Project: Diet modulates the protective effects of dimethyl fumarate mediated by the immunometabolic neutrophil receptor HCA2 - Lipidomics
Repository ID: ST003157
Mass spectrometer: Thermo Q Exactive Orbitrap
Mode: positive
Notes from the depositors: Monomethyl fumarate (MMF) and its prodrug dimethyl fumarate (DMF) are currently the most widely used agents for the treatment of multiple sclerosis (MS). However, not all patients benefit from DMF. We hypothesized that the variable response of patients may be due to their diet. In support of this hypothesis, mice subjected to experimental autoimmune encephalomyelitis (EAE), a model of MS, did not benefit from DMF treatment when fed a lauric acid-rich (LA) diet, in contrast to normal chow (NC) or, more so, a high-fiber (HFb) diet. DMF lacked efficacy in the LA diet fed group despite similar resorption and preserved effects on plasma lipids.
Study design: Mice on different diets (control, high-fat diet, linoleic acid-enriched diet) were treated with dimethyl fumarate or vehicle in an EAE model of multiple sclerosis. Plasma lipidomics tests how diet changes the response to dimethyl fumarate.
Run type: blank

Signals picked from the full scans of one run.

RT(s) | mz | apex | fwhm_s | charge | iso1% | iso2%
1839 | 567.553 | 1.7e4 | 12 | - | - | -
1839 | 309.935 | 1.7e4 | 9 | - | - | -
1840 | 569.942 | 2.1e4 | 62 | - | - | -
1840 | 545.869 | 1.9e4 | 20 | - | - | -
1840 | 385.178 | 1.7e4 | 15 | - | - | -
1840 | 483.459 | 1.4e4 | 8 | - | - | -
1843 | 722.505 | 2.3e4 | 12 | - | - | -
1843 | 1236.736 | 2.0e4 | 16 | - | - | -
1844 | 451.451 | 2.4e4 | 116 | - | - | -
1844 | 859.817 | 2.4e4 | 27 | - | - | -
1844 | 966.830 | 2.0e4 | 35 | - | - | -
1844 | 1052.768 | 1.8e4 | 17 | - | - | -
1845 | 1193.789 | 2.7e4 | 100 | - | - | -
1845 | 323.951 | 2.1e4 | 37 | - | - | -
1845 | 1179.766 | 1.9e4 | 27 | - | - | -
1845 | 824.768 | 1.6e4 | 12 | - | - | -
1847 | 858.838 | 2.2e4 | 14 | - | - | -
1847 | 802.829 | 2.0e4 | 13 | - | - | -
1847 | 1183.759 | 1.8e4 | 7 | - | - | -
1847 | 469.329 | 1.6e4 | 13 | - | - | -
1848 | 1261.770 | 2.6e4 | 28 | - | - | -
1848 | 1277.770 | 2.2e4 | 39 | - | - | -
1848 | 309.972 | 1.9e4 | 43 | - | - | -
1848 | 513.843 | 1.8e4 | 40 | - | - | -
1848 | 628.499 | 1.7e4 | 8 | - | - | -
1849 | 830.808 | 2.6e4 | 20 | - | - | -
1849 | 685.204 | 2.4e4 | 128 | - | - | -
1849 | 825.868 | 2.4e4 | 11 | - | - | -
1849 | 494.502 | 2.2e4 | 67 | - | - | -
1849 | 894.901 | 2.1e4 | 11 | - | - | -
1849 | 1131.767 | 1.9e4 | 17 | - | - | -
1849 | 915.828 | 1.7e4 | 9 | - | - | -
1849 | 860.898 | 1.5e4 | 8 | - | - | -
1851 | 614.484 | 2.4e4 | 131 | - | - | -
1851 | 990.828 | 2.4e4 | 26 | - | - | -
1851 | 908.863 | 2.2e4 | 17 | - | - | -
1851 | 1195.768 | 1.9e4 | 28 | - | - | -
1851 | 761.095 | 1.9e4 | 23 | - | - | -
1851 | 713.847 | 1.8e4 | 26 | - | - | -
1851 | 981.778 | 1.7e4 | 14 | - | - | -
1851 | 845.846 | 1.7e4 | 15 | - | - | -
1852 | 962.831 | 2.8e4 | 186 | - | - | -
1852 | 774.921 | 2.7e4 | 77 | - | - | -
1852 | 1139.815 | 2.4e4 | 37 | - | - | -
1852 | 1016.804 | 1.9e4 | 8 | - | - | -
1852 | 968.772 | 1.9e4 | 17 | - | - | -
1852 | 947.829 | 1.8e4 | 18 | - | - | -
1852 | 1329.753 | 1.6e4 | 12 | - | - | -
1853 | 854.854 | 2.3e4 | 53 | - | - | -
1853 | 709.872 | 2.2e4 | 16 | - | - | -
1853 | 507.925 | 2.1e4 | 24 | - | - | -
1853 | 563.820 | 2.0e4 | 30 | - | - | -
1855 | 979.804 | 2.3e4 | 12 | - | - | -
1855 | 1071.832 | 2.3e4 | 36 | - | - | -
1855 | 1332.751 | 2.1e4 | 29 | - | - | -
1855 | 1210.791 | 2.0e4 | 8 | - | - | -
1855 | 1030.820 | 2.0e4 | 20 | - | - | -
1855 | 577.593 | 1.9e4 | 30 | - | - | -
1855 | 571.822 | 1.7e4 | 11 | - | - | -
1856 | 1062.801 | 2.5e4 | 78 | - | - | -
1856 | 913.828 | 2.3e4 | 23 | - | - | -
1856 | 1046.871 | 1.9e4 | 16 | - | - | -
1856 | 399.347 | 1.6e4 | 10 | - | - | -
1857 | 507.515 | 1.7e4 | 34 | - | - | -
1857 | 407.045 | 1.6e4 | 12 | - | - | -
1859 | 829.082 | 2.1e4 | 148 | - | - | -
1859 | 301.141 | 2.1e4 | 29 | - | - | -
1859 | 371.315 | 1.9e4 | 35 | - | - | -
1859 | 1061.801 | 1.8e4 | 8 | - | - | -
1859 | 589.535 | 1.7e4 | 24 | - | - | -
1859 | 813.694 | 1.7e4 | 28 | - | - | -
1861 | 656.582 | 2.2e4 | 40 | - | - | -
1861 | 901.806 | 2.0e4 | 12 | - | - | -
1861 | 466.470 | 2.0e4 | 44 | - | - | -
1861 | 970.765 | 1.9e4 | 24 | - | - | -
1861 | 708.512 | 1.8e4 | 16 | - | - | -
1861 | 644.495 | 1.7e4 | 14 | - | - | -
1861 | 489.145 | 1.7e4 | 8 | - | - | -
1862 | 850.787 | 2.7e4 | 45 | - | - | -
1862 | 558.903 | 2.2e4 | 38 | - | - | -
1862 | 340.157 | 2.1e4 | 104 | - | - | -
1862 | 502.971 | 2.0e4 | 69 | - | - | -
1862 | 1314.750 | 2.0e4 | 16 | - | - | -
1862 | 679.899 | 2.0e4 | 24 | - | - | -
1862 | 557.807 | 1.8e4 | 12 | - | - | -
1862 | 510.477 | 1.7e4 | 11 | - | - | -
1863 | 818.783 | 2.1e4 | 11 | - | - | -
1863 | 494.851 | 1.9e4 | 32 | - | - | -
1863 | 323.951 | 1.8e4 | 9 | - | - | -
1863 | 666.684 | 1.6e4 | 12 | - | - | -
1863 | 632.652 | 1.5e4 | 11 | - | - | -
1864 | 610.184 | 2.4e4 | 323 | - | - | -
1864 | 880.827 | 2.3e4 | 48 | - | - | -
1864 | 1034.770 | 2.2e4 | 30 | - | - | -
1864 | 774.797 | 2.0e4 | 12 | - | - | -
1864 | 1288.807 | 1.6e4 | 9 | - | - | -
1864 | 537.952 | 1.6e4 | 13 | - | - | -
1866 | 513.843 | 2.1e4 | 8 | - | - | -
1866 | 623.636 | 2.1e4 | 22 | - | - | -
1866 | 509.957 | 2.0e4 | 16 | - | - | -
